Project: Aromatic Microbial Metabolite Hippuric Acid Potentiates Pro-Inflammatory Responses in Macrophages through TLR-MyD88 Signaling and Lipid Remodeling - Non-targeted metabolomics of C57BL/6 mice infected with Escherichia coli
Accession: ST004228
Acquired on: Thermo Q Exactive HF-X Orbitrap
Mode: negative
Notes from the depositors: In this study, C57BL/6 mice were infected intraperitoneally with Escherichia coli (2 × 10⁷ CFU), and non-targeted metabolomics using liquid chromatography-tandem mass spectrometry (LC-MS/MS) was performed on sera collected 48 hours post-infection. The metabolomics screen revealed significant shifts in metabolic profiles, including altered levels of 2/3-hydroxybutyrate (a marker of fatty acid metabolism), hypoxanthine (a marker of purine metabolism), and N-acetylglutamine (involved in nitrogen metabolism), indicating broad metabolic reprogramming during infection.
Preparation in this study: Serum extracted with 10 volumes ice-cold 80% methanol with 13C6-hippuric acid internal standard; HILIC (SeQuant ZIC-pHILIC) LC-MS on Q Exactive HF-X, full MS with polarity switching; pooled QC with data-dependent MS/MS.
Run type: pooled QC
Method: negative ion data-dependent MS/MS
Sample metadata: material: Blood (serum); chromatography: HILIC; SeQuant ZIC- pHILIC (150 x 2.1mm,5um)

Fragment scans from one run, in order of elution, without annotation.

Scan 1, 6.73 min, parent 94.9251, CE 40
76.9701 999

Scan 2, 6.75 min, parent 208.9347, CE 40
87.0089 926
142.9992 573
151.0271 386
154.9479 999
172.9593 626

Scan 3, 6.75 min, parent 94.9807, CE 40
77.9697 999
79.9572 26

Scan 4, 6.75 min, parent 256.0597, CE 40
60.9820 82
61.9878 126
64.0585 116
80.9169 999
219.8455 502
228.0670 109
237.8698 144
256.0620 189

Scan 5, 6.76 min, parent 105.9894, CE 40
59.9964 999
78.9590 109
86.9496 33
105.9893 77

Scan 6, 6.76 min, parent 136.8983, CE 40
99.9259 999
101.9241 126

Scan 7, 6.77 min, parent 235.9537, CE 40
61.9883 999
79.9575 53
134.8954 65
135.8944 47
182.0551 44
191.8491 65
192.0531 140
197.7908 36
221.1509 385

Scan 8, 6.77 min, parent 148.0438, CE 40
56.4527 837
59.9147 905
84.3707 874
85.2209 833
85.6052 839
90.1498 972
97.6615 999

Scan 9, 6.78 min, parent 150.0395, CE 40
62.7518 768
62.7861 658
63.1779 752
82.8587 999
86.8433 684
104.7994 723
108.0198 763
108.4342 779
115.0416 650
120.3881 665

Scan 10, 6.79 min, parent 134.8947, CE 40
99.9259 56
120.0994 7
134.8948 999

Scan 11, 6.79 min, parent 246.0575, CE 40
79.9575 224
99.9262 40
100.9340 63
115.9209 155
166.0545 684
168.0503 54
184.0022 327
196.0652 999
198.0622 141
214.1259 31

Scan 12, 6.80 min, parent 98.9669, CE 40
54.8801 751
56.3118 722
57.5505 873
60.9930 911
73.4937 999
80.5507 851

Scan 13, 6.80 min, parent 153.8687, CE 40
61.9172 9
66.0098 15
78.9590 39
85.0044 92
102.0312 10
105.0510 13
127.0262 140
153.8687 999

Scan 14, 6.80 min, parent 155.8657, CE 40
74.9546 9
89.0403 9
155.8658 999

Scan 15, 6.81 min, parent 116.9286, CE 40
70.1977 27
85.2015 29
100.9259 999
106.0903 25
107.2725 26

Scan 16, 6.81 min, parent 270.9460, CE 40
78.9189 999
94.9244 21
109.1246 23
114.9342 460
134.8952 25
158.8941 29
182.9185 22
253.2639 24

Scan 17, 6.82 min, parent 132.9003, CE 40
97.9313 47
132.9003 999

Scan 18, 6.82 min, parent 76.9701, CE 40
59.9672 24
76.9701 999

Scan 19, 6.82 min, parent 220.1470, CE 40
55.0363 14
55.0444 11
55.0470 11
80.9747 14
106.9984 9
148.0531 70
205.1235 293
220.1475 999

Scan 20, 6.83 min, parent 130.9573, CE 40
51.4076 999
56.4310 878
59.1634 892
59.3969 898

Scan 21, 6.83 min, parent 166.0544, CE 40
68.9958 999
79.9574 553
80.9569 66
80.9656 27
83.0142 26
132.8678 255
151.0067 30

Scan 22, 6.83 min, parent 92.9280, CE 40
65.0396 999
73.0117 166
74.9908 291
76.9876 303
92.9281 553

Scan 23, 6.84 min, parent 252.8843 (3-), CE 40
78.9189 999
78.9591 58
164.9050 23
178.8840 29
179.8923 42
196.8946 35
198.9543 98
234.9218 30

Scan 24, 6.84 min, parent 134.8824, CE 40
99.9258 999

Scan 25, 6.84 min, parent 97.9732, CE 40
51.2661 999
52.0533 958
56.3323 987

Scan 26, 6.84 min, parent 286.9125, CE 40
134.8950 72
214.9148 488
232.9248 999
232.9510 54

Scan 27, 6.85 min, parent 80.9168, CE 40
78.9589 6
80.9169 999

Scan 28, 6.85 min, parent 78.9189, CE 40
78.9189 999
78.9590 123
78.9668 21

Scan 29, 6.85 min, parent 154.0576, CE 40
66.0094 80
78.9593 222
85.0044 649
96.9697 53
102.0305 77
102.0756 44
105.0507 67
127.0262 999
154.0579 97

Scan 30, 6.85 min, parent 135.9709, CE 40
100.9259 999
109.9419 147

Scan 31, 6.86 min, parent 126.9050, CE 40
54.7771 20
63.5403 25
73.3687 21
74.2447 22
82.2456 19
124.2417 21
126.9051 999

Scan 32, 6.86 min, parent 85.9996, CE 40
55.6798 36
55.7584 35
57.0577 33
85.9997 999

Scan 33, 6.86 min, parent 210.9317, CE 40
78.9591 229
83.0989 68
99.9258 75
142.9982 145
152.9958 999
154.9473 213
167.1084 68

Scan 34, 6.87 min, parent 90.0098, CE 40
85.2868 10
90.0098 999

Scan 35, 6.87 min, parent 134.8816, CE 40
99.9258 999

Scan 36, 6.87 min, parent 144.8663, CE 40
74.4938 182
88.2717 198
95.8584 158
103.0517 214
144.8664 999

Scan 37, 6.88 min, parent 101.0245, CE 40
59.9247 999

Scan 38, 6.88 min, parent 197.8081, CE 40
61.0070 838
82.5195 941
192.2273 999

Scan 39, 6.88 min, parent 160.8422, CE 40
52.5536 821
57.1799 919
57.4172 959
77.4209 977
96.2741 865
102.1020 966
103.0395 999

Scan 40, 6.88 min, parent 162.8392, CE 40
54.9418 626
101.0247 999

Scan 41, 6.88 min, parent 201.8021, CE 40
59.5452 999
65.4556 790
70.2189 855
76.9122 986
89.5029 759
201.8025 826

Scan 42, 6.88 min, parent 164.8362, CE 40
75.0090 617
121.0300 882
149.0099 999
164.8386 641

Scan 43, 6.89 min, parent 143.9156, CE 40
62.0024 567
99.9257 999
134.1526 693

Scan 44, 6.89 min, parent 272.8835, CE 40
61.9883 66
80.9169 80
99.9259 30
116.9286 999
236.8623 30
254.8730 27
272.8836 354

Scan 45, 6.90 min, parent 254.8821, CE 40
61.9882 33
78.9188 61
80.9169 999
110.9763 21
176.8589 47
198.9554 35
227.9884 53
236.8701 36

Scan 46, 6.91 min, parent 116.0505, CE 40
72.8777 42
99.9258 848
116.0506 999

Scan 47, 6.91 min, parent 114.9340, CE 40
71.0503 26
97.9314 285
114.9341 999

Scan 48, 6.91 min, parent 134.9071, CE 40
56.0173 104
99.9258 999
100.0557 114

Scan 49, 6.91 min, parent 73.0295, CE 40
51.9387 29
56.9524 31
73.0295 999

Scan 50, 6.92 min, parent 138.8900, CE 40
79.9571 8
101.9240 49
109.0243 24
123.9982 10
138.8894 999

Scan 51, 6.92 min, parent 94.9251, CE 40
76.9701 999

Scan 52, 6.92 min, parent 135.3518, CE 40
99.9258 999
125.0426 304
126.9531 266

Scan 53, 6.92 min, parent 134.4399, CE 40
99.9257 999
127.8286 155

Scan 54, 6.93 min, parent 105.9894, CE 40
53.3187 32
59.9964 999
65.7402 34
78.9590 259
105.9895 133

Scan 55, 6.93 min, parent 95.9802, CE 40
77.9696 999
79.9573 31
95.9808 270

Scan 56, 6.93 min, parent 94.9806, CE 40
60.9932 752
78.9588 461
78.9670 999
84.0844 443

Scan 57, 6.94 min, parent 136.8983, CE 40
99.9259 999
118.1490 94

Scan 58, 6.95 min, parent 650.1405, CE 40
71.0946 154
304.2559 262
511.1565 459
513.7571 177
570.1713 690
602.1646 999
620.3431 204

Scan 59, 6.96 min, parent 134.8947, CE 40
99.9258 50
134.8948 999

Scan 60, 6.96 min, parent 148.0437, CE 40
62.3911 860
101.6647 769
115.1341 815
123.4130 999
